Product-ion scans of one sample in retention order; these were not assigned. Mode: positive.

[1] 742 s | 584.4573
mz = [133.0867, 177.1097, 211.0932, 239.0990, 260.1820, 263.1232, 271.2831, 277.1090, 281.2948, 282.2784, 282.3482, 283.1740, 283.2820, 298.8479, 299.3056, 311.3166, 371.2247, 418.1749, 537.5297, 538.5408, 559.0253, 582.2886]
h = [175, 90, 65, 60, 67, 53, 54, 55, 227, 1000, 59, 57, 169, 51, 535, 55, 132, 61, 63, 78, 94, 53]

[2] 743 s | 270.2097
mz = [98.0626, 123.1201, 126.0867, 129.0668, 138.0946, 139.0631, 140.1062, 167.1177, 168.1015, 169.0868, 169.1053, 179.1165, 187.1584, 207.1492, 211.1382, 218.1583, 224.1301, 225.1584, 226.1447, 227.1656, 228.2279, 230.1417]
h = [195, 45, 108, 49, 74, 42, 315, 405, 1000, 115, 78, 78, 42, 365, 71, 47, 103, 965, 414, 51, 45, 75]

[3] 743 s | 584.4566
mz = [110.0728, 131.0098, 132.9879, 133.0869, 157.1188, 177.0843, 181.0847, 195.0626, 209.0777, 254.2464, 281.2908, 282.2805, 283.2812, 299.3029, 300.3088, 310.3026, 464.2744, 537.5319, 538.5345, 582.3455, 582.3890, 582.4459]
h = [51, 48, 56, 83, 49, 51, 59, 48, 51, 96, 112, 1000, 205, 406, 92, 49, 49, 77, 125, 52, 51, 49]

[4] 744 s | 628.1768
mz = [167.0556, 223.0628, 224.0604, 225.0430, 226.0429, 266.9984, 281.0508, 285.0092, 286.0078, 299.0613, 300.0625, 301.0578, 303.0221, 355.0683, 356.0701, 357.0668, 359.0265, 360.0264, 371.0963, 372.0993, 373.0800, 429.0899]
h = [111, 401, 103, 255, 78, 91, 70, 385, 71, 567, 143, 85, 104, 1000, 271, 210, 262, 112, 157, 68, 111, 79]

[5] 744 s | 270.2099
mz = [123.0806, 126.0896, 140.1066, 167.1167, 168.1021, 169.0842, 207.1498, 224.1271, 225.1588, 226.1517, 230.1190]
h = [39, 52, 139, 190, 346, 37, 267, 70, 1000, 161, 33]

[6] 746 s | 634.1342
mz = [167.0535, 223.0645, 224.0623, 225.0610, 226.0468, 227.0384, 285.0114, 286.0171, 287.0063, 299.0626, 300.0677, 301.0588, 302.0576, 305.0164, 355.0694, 356.0684, 357.0652, 358.0685, 359.0678, 360.0298, 362.0317, 374.1025]
h = [410, 392, 382, 454, 222, 213, 330, 202, 380, 456, 327, 833, 399, 309, 312, 620, 902, 1000, 404, 306, 207, 333]

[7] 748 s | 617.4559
mz = [181.0896, 540.0142, 559.5175, 560.5197, 561.5242, 615.4551, 615.5751]
h = [30, 31, 1000, 463, 63, 35, 178]

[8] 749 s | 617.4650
mz = [540.0141, 559.5177, 560.5180, 561.5165, 615.4480, 615.5780, 617.4575]
h = [47, 1000, 386, 93, 38, 271, 50]

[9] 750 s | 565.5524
mz = [109.1019, 123.1197, 281.2993, 282.2792, 283.2802, 299.3076, 300.3244, 307.1146, 308.3001, 309.3281, 310.3087, 311.3143, 312.3131, 327.3374, 328.3369, 360.1406, 409.1028, 522.2862, 562.5274, 563.3755, 563.5427, 565.5525]
h = [56, 56, 136, 954, 280, 165, 65, 58, 111, 133, 1000, 173, 78, 181, 80, 53, 51, 56, 125, 126, 53, 77]

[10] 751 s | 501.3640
mz = [134.0854, 173.1355, 177.1208, 197.0767, 199.0801, 207.0549, 214.0163, 220.0830, 228.0241, 232.9981, 237.1059, 247.0064, 267.1150, 271.1321, 277.2518, 297.0391, 345.1415, 401.2226, 422.1861, 431.2321, 435.4251, 485.3160]
h = [516, 583, 490, 569, 609, 815, 603, 484, 629, 510, 563, 530, 603, 536, 702, 689, 530, 1000, 497, 603, 596, 576]

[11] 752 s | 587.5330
mz = [133.0892, 164.0298, 179.1004, 191.9637, 199.0206, 207.0943, 223.0995, 225.0987, 233.1104, 237.1038, 251.1254, 253.1216, 261.2218, 287.1636, 310.3176, 327.1377, 331.0744, 341.1201, 368.3553, 396.1306, 558.0186, 585.5242]
h = [393, 333, 356, 311, 304, 285, 322, 307, 426, 441, 311, 504, 359, 370, 363, 393, 307, 448, 363, 341, 600, 1000]

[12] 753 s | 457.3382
mz = [98.0862, 99.0430, 112.0609, 119.0777, 121.0606, 122.0668, 138.0502, 139.1120, 164.0667, 196.1031, 221.1465, 235.1255, 255.1161, 265.0984, 271.1110, 313.1252, 336.1540, 343.2183, 354.1094, 399.2551, 419.1988, 455.3286]
h = [541, 790, 613, 806, 815, 855, 766, 541, 799, 629, 871, 686, 573, 557, 710, 573, 710, 968, 1000, 912, 710, 960]

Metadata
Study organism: Colostethus panamansis
Instrument: maXis
Extract: ethyl acetate
Setting: dorsal skin
Medium: R2A broth
Data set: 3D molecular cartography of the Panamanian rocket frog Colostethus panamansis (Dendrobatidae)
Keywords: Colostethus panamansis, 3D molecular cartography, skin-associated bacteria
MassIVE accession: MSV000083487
